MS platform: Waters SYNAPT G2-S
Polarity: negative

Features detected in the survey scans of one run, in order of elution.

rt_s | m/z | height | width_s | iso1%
547 | 297.243 | 1.4e3 | 4 | 29
547 | 826.559 | 8.4e2 | 40 | 54
547 | 269.212 | 4.8e2 | 5 | -
548 | 397.169 | 1.7e2 | 5 | -
549 | 773.532 | 1.5e2 | 19 | -
549 | 372.132 | 1.4e2 | 10 | -
551 | 165.979 | 2.7e2 | 23 | -
551 | 253.051 | 2.4e2 | 29 | -
551 | 325.184 | 2.2e2 | 19 | -
551 | 228.979 | 1.5e2 | 20 | -
551 | 526.032 | 1.4e2 | 8 | -
553 | 508.342 | 1.4e3 | 3 | -
553 | 359.187 | 2.5e2 | 7 | -
553 | 429.287 | 2.0e2 | 11 | -
553 | 766.547 | 1.5e2 | 15 | 56
554 | 415.249 | 1.5e3 | 6 | -
555 | 795.409 | 2.4e2 | 27 | -
555 | 835.571 | 1.5e2 | 9 | -
556 | 793.394 | 8.3e2 | 8 | -
556 | 826.565 | 8.2e2 | 11 | -
557 | 339.127 | 8.6e2 | 7 | -
557 | 106.041 | 3.7e2 | 14 | -
557 | 596.287 | 1.7e2 | 11 | -
557 | 851.566 | 1.4e2 | 9 | -
558 | 836.578 | 2.8e2 | 14 | -
558 | 133.051 | 2.1e2 | 4 | -
558 | 159.066 | 1.6e2 | 6 | -
559 | 394.992 | 7.0e2 | 8 | -
559 | 215.002 | 1.6e2 | 20 | -
559 | 813.371 | 1.5e2 | 16 | -
559 | 186.930 | 1.5e2 | 6 | -
560 | 431.280 | 1.5e3 | 4 | -
560 | 794.411 | 3.9e2 | 11 | -
560 | 330.174 | 2.5e2 | 29 | -
562 | 362.205 | 6.1e2 | 9 | -
562 | 171.957 | 2.0e2 | 28 | -
562 | 529.067 | 1.8e2 | 19 | -
563 | 467.215 | 3.7e2 | 9 | -
563 | 815.392 | 1.9e2 | 7 | -
563 | 823.570 | 1.7e2 | 22 | -
563 | 381.178 | 1.7e2 | 10 | -
563 | 443.301 | 1.5e2 | 7 | -
564 | 541.028 | 3.1e2 | 9 | -
564 | 187.097 | 2.8e2 | 42 | -
564 | 427.181 | 2.4e2 | 8 | -
564 | 395.997 | 2.4e2 | 11 | -
564 | 135.970 | 1.5e2 | 9 | -
564 | 415.226 | 1.4e2 | 10 | -
565 | 361.202 | 2.0e3 | 12 | -
565 | 429.265 | 6.8e2 | 7 | 32
565 | 200.986 | 6.8e2 | 27 | -
565 | 371.129 | 5.8e2 | 16 | -
565 | 299.259 | 5.5e2 | 7 | -
565 | 416.976 | 3.4e2 | 19 | -
565 | 393.111 | 3.2e2 | 8 | -
565 | 194.906 | 2.9e2 | 19 | -
565 | 265.147 | 2.7e2 | 7 | -
565 | 836.585 | 2.6e2 | 10 | -
565 | 270.932 | 1.8e2 | 12 | -
565 | 377.241 | 1.7e2 | 15 | -
565 | 432.950 | 1.6e2 | 17 | -
565 | 551.255 | 1.4e2 | 7 | -
566 | 834.568 | 1.6e2 | 30 | -
567 | 269.043 | 2.0e2 | 9 | -
568 | 394.994 | 9.7e2 | 17 | -
568 | 526.038 | 3.2e2 | 13 | -
568 | 822.569 | 2.8e2 | 35 | -
568 | 396.991 | 2.0e2 | 25 | -
569 | 253.218 | 9.6e2 | 7 | -
569 | 335.179 | 1.4e2 | 14 | -
570 | 772.535 | 3.2e2 | 14 | -
570 | 356.152 | 2.6e2 | 7 | -
570 | 205.013 | 1.4e2 | 33 | -
571 | 547.017 | 4.4e2 | 12 | -
571 | 827.568 | 4.3e2 | 16 | -
571 | 189.040 | 3.6e2 | 4 | -
571 | 439.184 | 2.4e2 | 8 | -
571 | 151.012 | 2.4e2 | 22 | -
571 | 200.857 | 2.0e2 | 11 | -
573 | 555.286 | 2.4e2 | 21 | -
573 | 193.087 | 1.8e2 | 12 | -
574 | 409.238 | 5.6e2 | 9 | -
574 | 557.009 | 2.0e2 | 9 | -
575 | 134.894 | 1.3e3 | 4 | -
575 | 407.153 | 8.2e2 | 3 | -
575 | 302.161 | 6.9e2 | 23 | -
575 | 136.892 | 5.9e2 | 7 | -
575 | 369.145 | 4.7e2 | 18 | 26
575 | 595.285 | 3.6e2 | 30 | -
575 | 265.147 | 3.0e2 | 4 | -
575 | 431.197 | 2.6e2 | 13 | -
575 | 347.187 | 2.6e2 | 9 | -
575 | 551.248 | 2.5e2 | 16 | -
575 | 433.235 | 2.3e2 | 17 | -
575 | 122.035 | 1.7e2 | 13 | -
575 | 385.122 | 1.4e2 | 11 | -
576 | 507.274 | 5.6e2 | 16 | -
576 | 112.985 | 2.7e2 | 39 | -
576 | 184.097 | 1.8e2 | 13 | -
576 | 248.960 | 1.7e2 | 25 | -
